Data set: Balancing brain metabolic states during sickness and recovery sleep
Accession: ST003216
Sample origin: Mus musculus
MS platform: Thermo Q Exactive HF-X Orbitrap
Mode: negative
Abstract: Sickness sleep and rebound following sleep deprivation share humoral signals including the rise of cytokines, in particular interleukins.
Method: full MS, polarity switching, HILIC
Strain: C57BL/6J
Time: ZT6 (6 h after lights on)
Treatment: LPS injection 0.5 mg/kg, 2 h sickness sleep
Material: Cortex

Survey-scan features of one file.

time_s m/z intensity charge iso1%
1211 112.051 2.9e6 - -
1212 93.034 4.8e6 - -
1215 166.993 1.0e6 - -
1217 121.029 4.6e6 - -
1217 87.045 3.6e6 - -
1222 179.056 1.4e6 - -
1222 174.956 3.2e5 - -
1223 165.040 1.0e6 - -
1224 73.029 2.8e6 - -
1225 87.045 3.8e6 - -
1225 93.001 9.1e5 - -
1226 106.041 4.1e6 1 6
1226 107.036 6.4e5 - -
1226 132.056 5.6e5 - -
1226 163.062 3.7e5 - -
1226 120.056 3.5e5 - -
1226 148.051 2.8e5 - -
1227 101.060 4.8e6 - -
1227 121.029 4.4e6 - -
1227 87.045 3.7e6 - -
1228 166.993 1.1e6 1 4
1228 85.029 5.6e5 - -
1231 93.001 8.8e5 - -
1232 106.041 8.9e5 - -
1234 85.029 5.5e5 - -
1238 112.051 2.8e6 - -
1242 121.029 4.7e6 - -
1242 84.009 1.5e6 - -
1242 93.001 9.2e5 - -
1242 85.029 6.2e5 - -
1243 101.061 4.7e6 - -
1243 143.107 3.9e6 - -
1243 87.045 3.8e6 - -
1243 138.019 3.7e6 - -
1243 101.024 7.1e5 1 5
1244 171.139 1.9e6 - -
1247 89.024 4.2e6 1 3
1247 174.040 4.1e6 - -
1247 87.045 3.8e6 - -
1248 165.040 9.7e5 - -
1249 106.041 4.1e6 - -
1249 73.029 2.9e6 - -
1249 115.040 9.7e5 - -
1249 85.029 6.4e5 - -
1249 132.056 4.8e5 - -
1249 136.051 3.4e5 - -
1249 82.041 3.3e5 - -
1250 116.928 2.6e6 - -
1250 135.945 1.1e6 - -
1252 121.029 4.4e6 - -
1254 101.061 4.7e6 - -
1254 143.107 3.9e6 - -
1254 166.993 1.1e6 - -
1255 112.051 2.7e6 - -
1257 121.029 4.6e6 - -
1257 87.045 4.0e6 - -
1257 138.019 3.6e6 - -
1258 174.040 3.9e6 - -
1259 129.092 2.8e6 - -
1260 87.045 4.0e6 - -
1262 93.001 8.7e5 - -
1263 116.928 2.4e6 - -
1263 166.993 1.1e6 - -
1264 121.029 4.5e6 - -
1264 87.045 4.0e6 - -
1264 138.019 3.6e6 - -
1264 73.029 2.9e6 - -
1264 165.040 9.9e5 - -
1265 101.060 4.8e6 - -
1265 143.107 4.0e6 - -
1265 78.959 5.3e5 - -
1272 255.232 3.3e6 - -
1272 73.029 2.8e6 - -
1273 116.928 2.2e6 - -
1273 93.001 9.7e5 - -
1273 132.056 5.1e5 - -
1273 145.052 3.1e5 - -
1275 166.993 1.1e6 - -
1281 101.061 4.8e6 - -
1281 121.029 4.6e6 - -
1281 138.019 3.6e6 - -
1284 126.031 9.9e5 - -
1286 143.107 3.9e6 - -
1287 87.045 4.1e6 - -
1287 73.029 3.0e6 - -
1287 109.040 1.9e6 - -
1287 83.025 1.4e6 - -
1287 166.993 1.2e6 - -
1287 107.036 1.2e6 - -
1287 91.030 1.1e6 - -
1287 132.056 9.8e5 - -
1287 145.052 7.3e5 - -
1287 120.056 6.7e5 - -
1287 92.025 6.3e5 - -
1287 136.051 6.2e5 - -
1287 163.062 5.9e5 - -
1287 110.036 5.2e5 - -
1287 105.046 5.0e5 - -
1287 130.041 4.8e5 - -
1287 133.052 4.7e5 - -
1287 121.052 4.6e5 - -
1287 134.036 4.6e5 - -
1287 148.051 4.4e5 - -
1287 82.041 4.3e5 - -
1287 150.067 3.8e5 - -
1287 118.041 3.8e5 - -
1287 147.067 3.7e5 - -
1287 122.036 3.6e5 - -
1287 131.036 3.4e5 - -
1287 111.056 3.1e5 - -
1287 157.052 3.1e5 - -
1287 186.078 3.0e5 - -
1287 159.067 3.0e5 - -
1288 255.232 3.4e6 - -
1288 283.264 2.4e6 - -
1288 171.139 1.8e6 - -
1288 84.009 1.4e6 - -
1288 93.001 9.5e5 - -
1288 151.040 7.4e5 - -
1290 87.045 4.1e6 - -
1294 112.051 2.2e6 - -
1295 89.024 1.9e6 - -
1295 171.139 1.8e6 - -
1296 121.029 4.6e6 - -
1296 73.029 2.9e6 - -
1296 166.993 1.2e6 - -
1298 93.034 4.7e6 - -
1298 116.928 1.8e6 - -
1299 93.001 1.0e6 - -
1300 165.040 9.6e5 - -
1300 112.985 9.2e5 - -
1302 101.060 4.7e6 - -
1303 73.029 2.8e6 - -
1303 85.029 8.2e5 - -
1304 91.030 5.8e5 - -
1304 132.056 4.8e5 - -
1304 163.062 3.8e5 - -
1304 145.052 2.8e5 - -
1306 101.061 4.6e6 - -
1310 121.029 4.3e6 - -
1310 112.051 2.1e6 - -
1310 93.001 9.4e5 - -
1311 101.060 4.6e6 - -
1314 87.045 3.9e6 - -
1315 93.034 4.9e6 - -
1316 121.029 4.6e6 - -
1316 174.040 3.5e6 - -
1316 96.969 2.3e6 - -
1318 89.024 1.8e6 - -
1318 166.993 1.1e6 - -
1318 93.001 9.8e5 - -
1322 73.029 3.1e6 - -
1322 116.928 1.6e6 - -
1322 129.055 5.2e5 - -
1323 101.061 4.8e6 - -
1323 121.029 4.8e6 - -
1323 87.045 4.1e6 - -
1323 143.107 4.0e6 - -
1323 84.009 1.4e6 - -
1323 85.029 8.3e5 - -
1324 101.024 7.3e5 - -
1326 106.041 4.3e6 - -
1326 126.031 9.5e5 - -
1326 75.009 4.3e5 - -
1326 82.041 3.5e5 - -
1330 166.993 1.2e6 - -
1330 93.001 9.1e5 - -
1331 112.051 2.0e6 - -
1332 109.040 1.6e6 1 4
1332 107.036 1.5e6 - -
1332 132.056 1.1e6 - -
1332 91.030 9.7e5 - -
1332 120.056 7.8e5 - -
1332 145.052 6.9e5 - -
1332 121.052 5.4e5 - -
1332 148.051 4.9e5 - -
1332 107.044 4.9e5 - -
1332 105.046 4.8e5 - -
1332 133.052 4.8e5 - -
1332 136.051 4.8e5 - -
1332 130.041 4.8e5 - -
1332 134.036 4.1e5 - -
1332 118.041 3.8e5 - -
1332 131.036 3.5e5 - -
1332 147.067 3.4e5 - -
1332 150.067 3.4e5 - -
1332 186.078 3.3e5 - -
1332 159.067 2.9e5 - -
1336 101.060 4.9e6 - -
1336 166.054 4.4e6 - -
1336 171.139 2.0e6 - -
1337 101.061 4.8e6 - -
1337 138.019 3.7e6 - -
1337 95.980 3.8e5 - -
1339 93.034 4.6e6 - -
1342 106.041 4.2e6 1 5
1342 107.036 1.1e6 - -
1342 132.056 7.2e5 - -
1342 163.062 5.5e5 - -
1342 121.052 4.8e5 - -
1342 136.051 4.5e5 - -
1342 148.051 4.0e5 - -
1342 145.052 3.8e5 - -
1342 120.056 3.5e5 - -
1342 134.036 3.2e5 - -
1342 133.052 3.1e5 - -
1342 150.067 3.0e5 - -
1342 122.036 3.0e5 - -
1343 166.993 1.2e6 1 4
1344 143.107 3.8e6 - -
1345 165.040 9.7e5 - -
1346 138.019 3.7e6 - -
1347 116.079 4.4e5 - -
1348 174.040 3.0e6 - -
1348 73.029 2.8e6 - -
1353 73.029 2.9e6 - -
1356 87.045 4.0e6 - -
1356 138.019 3.7e6 - -
1356 106.041 3.4e6 1 6
1356 84.009 1.4e6 - -
1356 166.993 1.1e6 - -
1356 107.036 4.7e5 - -
1356 91.030 4.3e5 - -
1356 132.056 3.0e5 - -
1358 143.107 3.8e6 - -
1358 171.139 1.9e6 - -
1361 85.029 7.9e5 - -
1362 165.040 9.6e5 - -
1363 121.029 4.6e6 - -
1364 73.029 3.1e6 - -
1364 166.993 1.1e6 - -
1364 93.001 9.6e5 - -
1364 126.031 9.0e5 - -
1366 116.928 1.4e6 - -
1368 121.029 4.5e6 - -
1368 93.001 1.0e6 - -
1369 101.061 4.7e6 - -
1371 87.045 4.0e6 - -
1371 143.107 3.9e6 - -
1371 106.041 2.6e6 - -
1375 101.060 4.8e6 - -
1375 121.029 4.8e6 - -
1375 89.024 2.3e6 - -
1376 165.040 9.2e5 - -
1377 112.051 1.9e6 - -
1377 106.041 1.8e6 - -
1378 87.045 3.9e6 - -
1379 89.024 4.6e6 - -
1379 73.029 2.9e6 - -
1380 96.969 2.3e6 - -
1380 171.139 1.9e6 - -
1383 87.045 4.0e6 - -
1383 115.040 1.1e6 - -
1383 165.040 9.4e5 - -
1390 138.019 3.9e6 - -
1390 93.001 1.0e6 - -
1390 169.098 7.7e5 - -
1391 87.045 4.0e6 - -
1391 143.107 3.9e6 - -
1391 116.928 1.3e6 - -
1391 85.029 8.9e5 - -
1391 101.024 6.7e5 - -
1392 174.040 3.3e6 - -
1392 171.139 1.9e6 - -
1392 166.993 9.7e5 - -
1392 127.051 5.3e5 - -
1392 96.009 4.8e5 - -
1393 73.029 3.0e6 - -
1396 106.041 2.6e6 - -
1396 116.928 1.2e6 - -
1396 91.030 2.9e5 - -
1399 121.029 4.8e6 - -
1401 93.034 4.8e6 - -
1403 84.009 1.5e6 - -
1403 165.040 9.2e5 - -
1404 106.041 3.7e6 1 8
1404 115.040 9.8e5 - -
1404 120.056 4.5e5 - -
1404 136.051 3.9e5 - -
1404 163.062 3.9e5 - -
1404 121.052 3.2e5 - -
1404 148.051 3.2e5 - -
1408 107.036 8.7e5 - -
1408 132.056 7.2e5 - -
1408 91.030 7.1e5 - -
1408 145.052 4.9e5 - -
1408 105.045 3.6e5 - -
1408 134.036 3.5e5 - -
1408 130.041 3.2e5 - -
1408 133.052 3.1e5 - -
1411 115.040 1.0e6 - -
1412 121.029 4.8e6 - -
1415 93.001 8.9e5 - -
1415 85.029 8.5e5 - -
1420 87.045 3.9e6 - -
1422 174.040 3.4e6 - -
1423 101.060 4.8e6 - -
1423 93.034 4.7e6 - -
1423 87.045 4.0e6 - -
1423 166.993 1.0e6 - -
1423 165.040 9.0e5 - -
1424 73.029 3.0e6 - -
1426 126.031 7.8e5 - -
1426 107.036 5.3e5 - -
1427 106.041 4.4e6 - -
1427 91.030 5.3e5 - -
1427 132.056 4.8e5 - -
1427 163.062 3.1e5 - -
1427 145.052 3.1e5 - -
1430 174.040 3.2e6 - -
1433 166.993 9.4e5 - -
1434 165.040 9.1e5 - -
1439 87.045 4.0e6 - -
1439 166.993 9.1e5 - -
1441 101.060 4.8e6 - -
1441 121.029 4.6e6 - -
1441 174.040 3.0e6 - -
1446 89.024 2.6e6 - -
1448 121.029 4.7e6 - -
1450 165.040 9.1e5 - -
1451 174.040 3.2e6 - -
1451 73.029 2.9e6 - -
1451 166.993 9.6e5 - -
1451 126.031 7.6e5 - -
1454 87.045 3.9e6 - -
1454 123.021 4.8e5 - -
1456 73.029 3.1e6 - -
1457 89.024 3.3e6 - -
1458 166.993 1.0e6 - -
1458 123.021 4.4e5 - -
1460 109.040 1.5e6 - -
1460 107.036 1.1e6 - -
1460 91.030 8.9e5 - -
1460 132.056 8.1e5 - -
1460 145.052 5.8e5 - -
1460 136.051 5.2e5 - -
1460 120.056 5.1e5 - -
1460 163.062 5.0e5 - -
1460 121.052 4.7e5 - -
1460 134.036 3.9e5 - -
1460 130.041 3.7e5 - -
1460 133.052 3.7e5 - -
1460 107.044 3.7e5 - -
1460 118.041 3.5e5 - -
1460 105.046 3.4e5 - -
1460 157.051 3.2e5 - -
1462 73.029 3.9e6 - -
1462 143.107 3.9e6 - -
1463 101.061 4.9e6 - -
1463 87.045 4.2e6 - -
1464 165.040 1.1e6 - -
1465 87.045 3.7e6 - -
1466 93.001 8.5e5 - -
1468 87.045 4.2e6 - -
1468 107.036 1.6e6 - -
1468 132.056 9.2e5 - -
1468 221.118 7.8e5 - -
1468 163.062 6.8e5 - -
1468 121.052 6.5e5 - -
1468 75.045 5.9e5 - -
1468 145.052 4.9e5 - -
1468 148.051 4.4e5 - -
1468 133.052 3.8e5 - -
1468 131.036 3.8e5 - -
1468 122.036 3.7e5 - -
1468 134.036 3.5e5 - -
1468 147.067 2.9e5 - -
1469 101.061 4.7e6 - -
1469 73.029 4.2e6 - -
1469 85.029 8.3e5 - -
1469 87.009 5.4e5 - -
1471 121.029 4.4e6 - -
1471 143.107 4.0e6 - -
1471 129.092 2.9e6 - -
1471 112.051 1.5e6 - -
1471 123.021 4.4e5 - -
1472 138.019 3.7e6 - -
1472 165.040 1.0e6 1 6
1473 112.985 8.7e5 - -
1475 85.029 8.0e5 - -
1475 123.021 4.5e5 - -
1476 106.041 3.5e6 - -
1476 91.030 3.9e5 - -
1477 174.040 3.1e6 - -
1479 93.034 4.7e6 - -
1480 128.035 4.8e6 - -
1481 126.031 7.3e5 - -
1483 112.051 1.4e6 - -
1484 165.040 1.0e6 - -
1487 121.029 4.5e6 - -
1487 85.029 7.6e5 - -
1487 95.980 4.0e5 - -
1490 123.021 4.3e5 - -
1491 84.009 1.5e6 - -
1491 93.001 8.6e5 - -
1492 128.035 4.6e6 - -
1495 165.040 9.5e5 - -
1497 128.035 4.5e6 - -
1497 121.029 4.4e6 - -
1497 112.051 1.4e6 - -
